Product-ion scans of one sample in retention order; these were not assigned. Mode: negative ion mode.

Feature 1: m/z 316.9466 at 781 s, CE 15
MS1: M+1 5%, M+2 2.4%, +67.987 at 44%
68.9520; 176 / 96.9616; 406 / 112.9850; 999 / 135.1767; 339 / 206.0329; 318

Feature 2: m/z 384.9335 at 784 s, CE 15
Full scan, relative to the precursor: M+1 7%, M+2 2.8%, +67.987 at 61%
99.9274; 226 / 112.9866; 999 / 168.9884; 200 / 227.0085; 264 / 311.1660; 293 / 339.3413; 413 / 342.9751; 266

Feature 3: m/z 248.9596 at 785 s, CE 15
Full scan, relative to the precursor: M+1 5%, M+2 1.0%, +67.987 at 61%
112.9849; 623 / 121.0286; 628 / 133.9467; 480 / 204.9986; 628 / 210.0420; 999

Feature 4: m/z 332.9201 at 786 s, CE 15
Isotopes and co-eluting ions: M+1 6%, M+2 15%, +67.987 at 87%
89.0136; 539 / 92.9196; 400 / 96.9614; 300 / 112.9838; 280 / 161.9962; 320 / 163.0738; 539 / 169.0257; 420 / 197.0050; 360 / 204.2417; 320 / 233.0860; 480 / 244.0326; 440 / 276.0408; 999 / 304.1377; 360 / 308.1194; 360 / 315.0383; 819 / 315.1003; 440

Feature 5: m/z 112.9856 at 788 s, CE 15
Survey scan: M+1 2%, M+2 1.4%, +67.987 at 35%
59.9035; 687 / 80.1009; 832 / 95.9801; 999 / 99.9210; 437 / 111.0431; 593

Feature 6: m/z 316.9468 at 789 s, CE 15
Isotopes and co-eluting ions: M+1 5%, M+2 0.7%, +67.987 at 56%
112.9836; 999 / 113.9875; 454 / 114.9348; 409 / 134.8942; 340 / 156.0459; 681 / 189.0797; 588 / 227.0244; 885 / 292.9722; 659 / 303.0393; 340

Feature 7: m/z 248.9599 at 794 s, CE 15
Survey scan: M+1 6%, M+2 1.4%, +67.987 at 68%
69.5801; 501 / 112.9861; 649 / 125.8990; 766 / 176.9499; 999

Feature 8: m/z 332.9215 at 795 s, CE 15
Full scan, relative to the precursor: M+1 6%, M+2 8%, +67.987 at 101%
96.9596; 424 / 112.9858; 999 / 113.9889; 261 / 122.0701; 272 / 200.9983; 272 / 237.0571; 172 / 251.1250; 151 / 307.0828; 182

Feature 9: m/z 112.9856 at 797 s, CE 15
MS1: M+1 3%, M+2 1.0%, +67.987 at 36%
55.9413; 562 / 59.9548; 999 / 61.0244; 725 / 68.9854; 372 / 72.0273; 529 / 84.0766; 529 / 85.8778; 411 / 92.1155; 741 / 94.8934; 377 / 94.8979; 514 / 97.9306; 548 / 104.8617; 685 / 108.9217; 333 / 109.9407; 529

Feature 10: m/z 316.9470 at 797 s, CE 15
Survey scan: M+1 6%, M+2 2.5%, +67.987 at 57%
112.9847; 999 / 147.0318; 211 / 239.0904; 94 / 247.0885; 100

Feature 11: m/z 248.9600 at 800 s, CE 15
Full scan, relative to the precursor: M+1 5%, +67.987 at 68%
57.9512; 886 / 86.0351; 434 / 90.0687; 735 / 97.8972; 415 / 106.0605; 584 / 113.0496; 415 / 135.8843; 490 / 142.1631; 848 / 148.0523; 792 / 148.8925; 509 / 158.2083; 528 / 162.8337; 547 / 164.9145; 961 / 166.0707; 528 / 168.9646; 698 / 176.8249; 528 / 176.9819; 528 / 186.1663; 547 / 188.1156; 434 / 192.9481; 452 / 204.0330; 415 / 204.1845; 603 / 206.8167; 415 / 207.8493; 942 / 212.9841; 754 / 226.1188; 999 / 243.8414; 811 / 246.9855; 735

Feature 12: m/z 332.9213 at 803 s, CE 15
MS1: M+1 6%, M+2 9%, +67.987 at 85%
99.9244; 189 / 105.0453; 273 / 112.9844; 999 / 124.9747; 147 / 128.9293; 242 / 147.1036; 200 / 198.0986; 221 / 201.0381; 231 / 209.0293; 200 / 211.0972; 431 / 221.0797; 263 / 258.1530; 168 / 265.1422; 221 / 266.0184; 284 / 277.9207; 189 / 296.8658; 158

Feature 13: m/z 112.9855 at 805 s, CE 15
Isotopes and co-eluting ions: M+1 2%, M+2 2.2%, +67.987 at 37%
58.0644; 441 / 64.0912; 999 / 76.0415; 676 / 94.0601; 823 / 98.8556; 441 / 108.0510; 470

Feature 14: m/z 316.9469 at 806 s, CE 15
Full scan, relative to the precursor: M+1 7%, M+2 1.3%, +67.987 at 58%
64.9836; 131 / 85.9383; 82 / 86.9761; 318 / 102.9738; 169 / 112.1248; 86 / 114.9877; 118 / 118.9669; 117 / 128.9312; 93 / 130.9660; 999 / 131.9717; 93 / 136.8930; 82 / 139.1567; 78 / 141.8833; 68 / 145.9414; 93 / 146.9621; 303 / 150.8968; 82 / 158.9761; 71 / 173.8620; 100 / 174.9400; 118 / 174.9556; 743 / 186.9295; 61 / 211.8394; 68 / 227.9214; 96 / 236.8632; 118 / 269.8820; 78 / 292.7627; 82 / 300.0419; 64 / 309.1764; 86

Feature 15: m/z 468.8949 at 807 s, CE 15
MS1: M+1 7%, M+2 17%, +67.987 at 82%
86.9761; 88 / 102.9327; 75 / 102.9694; 79 / 104.9300; 58 / 113.0217; 41 / 124.8910; 41 / 130.9666; 649 / 138.8932; 41 / 146.9409; 55 / 146.9596; 269 / 147.9579; 61 / 172.8961; 41 / 174.9559; 999 / 175.9573; 36 / 202.8969; 74 / 232.8899; 170 / 232.8982; 51 / 234.8861; 43 / 246.8137; 43 / 247.8364; 54 / 276.8800; 83 / 276.8992; 88 / 278.8557; 48 / 287.8277; 50 / 295.7981; 38 / 320.8915; 51 / 325.1828; 38 / 339.1983; 37

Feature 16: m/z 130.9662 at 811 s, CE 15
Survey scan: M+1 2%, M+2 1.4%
99.6740; 894 / 117.7298; 999

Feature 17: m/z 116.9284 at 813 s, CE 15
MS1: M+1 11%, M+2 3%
61.9912; 33 / 94.1153; 64 / 99.9253; 999 / 100.9249; 196 / 101.9265; 50 / 116.9283; 334

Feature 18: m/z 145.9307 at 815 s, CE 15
97.8972; 999

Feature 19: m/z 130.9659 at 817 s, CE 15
85.5174; 999

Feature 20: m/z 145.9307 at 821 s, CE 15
71.0280; 740 / 73.0682; 592 / 89.9039; 592 / 102.9475; 777 / 132.9832; 999

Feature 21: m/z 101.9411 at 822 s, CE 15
58.5104; 999 / 60.2500; 661

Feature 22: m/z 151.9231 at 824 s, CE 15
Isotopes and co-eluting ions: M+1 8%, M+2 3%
132.8978; 999

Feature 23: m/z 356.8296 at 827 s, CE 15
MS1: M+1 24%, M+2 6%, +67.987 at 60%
76.9690; 61 / 127.9595; 46 / 132.9040; 200 / 147.8894; 43 / 148.9005; 126 / 150.9166; 116 / 152.9109; 41 / 201.8916; 126 / 203.8259; 146 / 204.8345; 103 / 205.2449; 40 / 205.8407; 61 / 206.8494; 999 / 207.8483; 60 / 220.8336; 85 / 221.8401; 89 / 222.8436; 121 / 222.8517; 47 / 224.8200; 40 / 225.8676; 43 / 243.8656; 40 / 243.8795; 40 / 250.8382; 174 / 251.8394; 63 / 251.8463; 38 / 267.8633; 46 / 284.0561; 41 / 303.8411; 45

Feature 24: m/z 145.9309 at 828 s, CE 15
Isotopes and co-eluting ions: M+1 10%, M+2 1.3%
55.3930; 500 / 56.3127; 999 / 69.9287; 799 / 108.3741; 375 / 117.9072; 599

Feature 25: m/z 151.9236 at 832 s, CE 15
108.1220; 999 / 148.8957; 937

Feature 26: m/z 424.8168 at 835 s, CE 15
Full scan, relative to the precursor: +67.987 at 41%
85.9446; 121 / 148.8958; 130 / 150.9167; 193 / 166.9110; 357 / 168.8870; 101 / 206.8453; 200 / 206.8513; 999 / 207.8460; 176 / 208.8472; 210 / 208.8660; 151 / 220.8789; 113 / 222.8453; 532 / 226.8738; 109 / 227.8594; 130 / 227.8864; 189 / 228.8823; 130 / 245.8976; 105 / 250.8388; 491 / 250.8442; 365 / 251.8414; 231 / 266.8358; 113 / 272.8690; 109 / 294.8266; 206 / 295.8307; 109 / 318.7942; 205 / 327.7799; 117 / 337.0339; 105 / 356.8268; 243

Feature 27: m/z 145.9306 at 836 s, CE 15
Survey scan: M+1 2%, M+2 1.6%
71.2254; 999 / 74.3556; 452 / 99.0914; 523

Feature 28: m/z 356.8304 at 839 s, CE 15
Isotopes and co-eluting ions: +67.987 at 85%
127.9184; 131 / 131.8977; 200 / 148.9000; 319 / 150.9153; 674 / 155.8685; 206 / 157.8969; 137 / 203.8271; 337 / 205.8274; 125 / 206.8504; 999 / 207.8510; 242 / 207.8581; 146 / 208.8492; 244 / 210.8629; 125 / 221.8373; 387 / 222.8346; 237 / 222.8438; 225 / 224.8339; 231 / 226.8805; 125 / 227.8461; 137 / 227.8592; 137 / 227.8750; 487 / 229.8694; 125 / 234.0878; 162 / 245.8607; 343 / 250.8378; 331 / 279.8621; 368 / 309.9413; 162 / 312.9739; 244

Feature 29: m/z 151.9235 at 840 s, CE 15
76.9723; 999

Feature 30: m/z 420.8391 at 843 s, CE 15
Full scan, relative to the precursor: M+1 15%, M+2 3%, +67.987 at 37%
102.9490; 225 / 130.8893; 190 / 131.8959; 215 / 146.9371; 465 / 146.9441; 143 / 147.8916; 240 / 149.9056; 999 / 149.9113; 260 / 151.9118; 119 / 151.9219; 636 / 166.9038; 123 / 166.9094; 160 / 174.8774; 402 / 176.9013; 170 / 202.8397; 115 / 204.8543; 235 / 206.8487; 853 / 218.8681; 388 / 218.8744; 108 / 219.8877; 155 / 220.8488; 110 / 245.8541; 140 / 246.8906; 279 / 248.8425; 110 / 250.8402; 299 / 266.8589; 130 / 292.8541; 150 / 310.8199; 145

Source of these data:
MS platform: Waters SYNAPT G2-S
